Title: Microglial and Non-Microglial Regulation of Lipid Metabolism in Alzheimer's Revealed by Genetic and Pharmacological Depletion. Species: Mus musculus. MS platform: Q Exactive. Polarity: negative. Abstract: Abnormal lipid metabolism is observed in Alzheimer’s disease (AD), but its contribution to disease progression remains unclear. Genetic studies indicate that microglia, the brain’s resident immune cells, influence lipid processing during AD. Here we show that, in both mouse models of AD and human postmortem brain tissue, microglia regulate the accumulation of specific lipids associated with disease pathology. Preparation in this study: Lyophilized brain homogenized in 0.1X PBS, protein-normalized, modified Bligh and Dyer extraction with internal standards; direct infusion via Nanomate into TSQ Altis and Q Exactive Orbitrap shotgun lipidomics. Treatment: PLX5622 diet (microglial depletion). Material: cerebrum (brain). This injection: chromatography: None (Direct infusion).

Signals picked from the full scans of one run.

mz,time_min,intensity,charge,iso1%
713.271,3.08,6.7e3,-,-
854.494,3.08,5.9e3,-,-
870.556,3.08,5.5e3,-,-
624.951,3.09,7.6e3,-,-
759.464,3.09,6.9e3,-,-
775.933,3.10,9.6e3,-,-
573.106,3.10,5.2e3,-,-
869.951,3.11,4.7e3,-,-
888.848,3.12,4.5e3,-,-
753.394,3.15,5.7e3,-,-
664.425,3.15,4.5e3,-,-
989.775,3.17,7.4e3,-,-
686.951,3.17,5.2e3,-,-
776.557,3.18,1.2e4,-,-
745.556,3.18,1.0e4,-,-
776.506,3.18,9.1e3,-,-
727.001,3.18,5.2e3,-,-
671.511,3.18,4.0e3,-,-
802.557,3.18,7.2e3,-,-
900.858,3.18,7.2e3,-,-
784.441,3.18,6.6e3,-,-
874.836,3.19,8.3e3,-,-
654.945,3.19,6.2e3,-,-
724.498,3.20,4.7e3,-,-
729.561,3.21,1.1e4,-,-
727.507,3.21,7.1e3,-,-
786.563,3.21,7.0e3,-,-
825.929,3.21,6.9e3,-,-
644.556,3.21,6.0e3,-,-
870.556,3.21,6.0e3,-,-
552.221,3.21,5.0e3,-,-
856.466,3.22,8.0e3,-,-
750.480,3.22,7.0e3,-,-
815.561,3.22,6.4e3,-,-
641.294,3.25,6.6e3,-,-
773.992,3.25,1.1e4,-,-
747.477,3.25,8.7e3,2,89
847.642,3.25,8.5e3,-,-
894.940,3.25,8.0e3,-,-
854.931,3.25,8.0e3,-,-
797.563,3.25,6.9e3,-,-
701.529,3.25,6.4e3,-,-
813.544,3.25,6.2e3,-,-
908.454,3.25,6.1e3,-,-
686.951,3.25,5.8e3,-,-
794.566,3.26,1.1e4,-,-
754.938,3.26,1.0e4,-,-
621.354,3.26,8.6e3,-,-
658.442,3.26,8.2e3,-,-
567.434,3.26,8.1e3,-,-
684.539,3.26,7.8e3,-,-
678.304,3.26,6.7e3,-,-
918.944,3.26,6.7e3,-,-
695.411,3.26,6.5e3,-,-
589.213,3.26,6.0e3,-,-
703.402,3.26,5.6e3,-,-
767.562,3.27,7.4e3,-,-
807.498,3.28,7.7e3,-,-
600.529,3.28,7.6e3,-,-
842.588,3.28,7.6e3,-,-
793.359,3.28,7.0e3,-,-
827.942,3.28,6.6e3,-,-
795.231,3.29,7.9e3,-,-
779.576,3.29,7.9e3,-,-
713.271,3.29,7.6e3,-,-
807.548,3.29,7.1e3,-,-
800.478,3.29,6.3e3,-,-
684.472,3.29,6.3e3,-,-
821.543,3.29,6.1e3,-,-
709.941,3.30,1.0e4,-,-
836.617,3.30,7.1e3,-,-
565.174,3.30,6.4e3,-,-
930.758,3.30,5.7e3,-,-
908.922,3.31,1.1e4,-,-
869.564,3.31,1.0e4,-,-
841.499,3.31,9.0e3,-,-
920.921,3.31,8.8e3,-,-
825.576,3.31,8.2e3,-,-
763.549,3.31,8.1e3,-,-
863.608,3.31,8.0e3,-,-
808.568,3.31,7.9e3,-,-
784.484,3.31,7.7e3,-,-
828.453,3.31,7.4e3,-,-
832.605,3.31,5.8e3,-,-
736.483,3.31,9.2e3,-,-
854.494,3.31,8.9e3,-,-
824.498,3.31,8.7e3,-,-
762.518,3.31,7.8e3,-,-
849.639,3.31,6.1e3,-,-
563.333,3.31,5.5e3,-,-
876.621,3.31,5.4e3,-,-
818.951,3.32,6.4e3,-,-
736.439,3.33,6.3e3,-,-
625.942,3.35,7.0e3,-,-
820.929,3.35,6.6e3,-,-
756.934,3.35,6.1e3,-,-
654.961,3.37,7.2e3,-,-
725.936,3.39,1.2e4,-,-
800.498,3.39,1.1e4,-,-
751.000,3.39,9.6e3,-,-
623.526,3.39,8.9e3,-,-
775.933,3.39,7.5e3,-,-
900.857,3.39,7.2e3,-,-
838.538,3.39,7.0e3,-,-
597.427,3.39,6.3e3,-,-
658.442,3.40,1.3e4,-,-
724.483,3.40,9.6e3,-,-
721.500,3.40,8.5e3,-,-
641.294,3.40,8.2e3,-,-
849.638,3.40,7.3e3,-,-
729.561,3.40,7.1e3,-,-
773.992,3.40,6.9e3,-,-
842.588,3.40,6.9e3,-,-
640.946,3.40,6.3e3,-,-
821.486,3.40,6.3e3,-,-
888.847,3.40,6.2e3,-,-
855.498,3.40,6.2e3,-,-
755.576,3.40,5.9e3,-,-
944.419,3.41,1.2e4,-,-
739.001,3.41,9.8e3,-,-
793.360,3.41,9.4e3,-,-
867.547,3.41,8.8e3,-,-
887.608,3.41,8.6e3,-,-
654.309,3.41,7.8e3,-,-
847.641,3.41,7.6e3,-,-
654.946,3.41,7.3e3,-,-
800.479,3.41,7.3e3,-,-
892.530,3.41,7.2e3,-,-
684.472,3.41,7.1e3,-,-
761.949,3.41,7.1e3,-,-
701.529,3.41,6.9e3,-,-
785.506,3.41,6.7e3,-,-
703.402,3.41,6.6e3,-,-
781.532,3.41,6.6e3,-,-
651.386,3.42,7.0e3,-,-
624.951,3.42,6.5e3,-,-
574.954,3.42,5.9e3,-,-
825.930,3.43,8.2e3,-,-
790.936,3.43,6.5e3,-,-
989.775,3.44,9.2e3,-,-
783.490,3.44,8.9e3,-,-
759.464,3.44,8.6e3,-,-
784.442,3.44,8.2e3,2,112
817.577,3.44,8.1e3,-,-
605.227,3.44,7.9e3,-,-
573.492,3.44,5.5e3,-,-
870.556,3.45,6.8e3,-,-
856.465,3.45,6.6e3,-,-
875.927,3.45,5.7e3,-,-
795.231,3.47,8.0e3,-,-
660.539,3.47,5.9e3,-,-
825.576,3.49,8.1e3,-,-
924.456,3.49,7.8e3,-,-
779.576,3.49,7.7e3,-,-
920.330,3.49,6.5e3,-,-
995.529,3.49,5.9e3,-,-
606.250,3.49,5.8e3,-,-
846.556,3.50,1.2e4,-,-
717.524,3.50,9.9e3,-,-
620.417,3.50,9.7e3,-,-
844.533,3.50,9.6e3,-,-
696.263,3.50,8.3e3,-,-
735.978,3.50,8.2e3,-,-
621.354,3.50,8.0e3,-,-
836.617,3.50,7.0e3,-,-
758.531,3.50,6.0e3,-,-
802.557,3.50,5.5e3,-,-
675.547,3.50,5.3e3,-,-
749.493,3.51,1.1e4,-,-
724.483,3.51,8.7e3,-,-
759.938,3.55,8.9e3,-,-
790.937,3.55,6.8e3,-,-
675.939,3.59,7.5e3,-,-
735.476,3.60,7.2e3,-,-
709.941,3.61,1.0e4,-,-
847.642,3.61,7.9e3,-,-
875.926,3.61,7.9e3,-,-
918.945,3.61,7.6e3,-,-
640.946,3.61,7.2e3,-,-
854.495,3.61,7.1e3,-,-
771.429,3.61,7.0e3,-,-
825.576,3.61,6.3e3,-,-
870.557,3.61,6.2e3,-,-
784.484,3.62,1.1e4,-,-
825.929,3.62,9.3e3,-,-
775.933,3.62,9.0e3,-,-
567.434,3.62,7.8e3,-,-
784.950,3.62,7.5e3,-,-
840.507,3.62,7.2e3,-,-
697.356,3.62,7.2e3,-,-
800.479,3.62,7.0e3,-,-
615.521,3.62,6.0e3,-,-
760.484,3.63,1.1e4,2,76
655.303,3.63,8.2e3,-,-
779.576,3.63,8.1e3,-,-
736.985,3.63,8.0e3,-,-
750.480,3.63,7.7e3,-,-
661.272,3.63,6.5e3,-,-
758.531,3.63,6.3e3,-,-
695.411,3.63,6.1e3,-,-
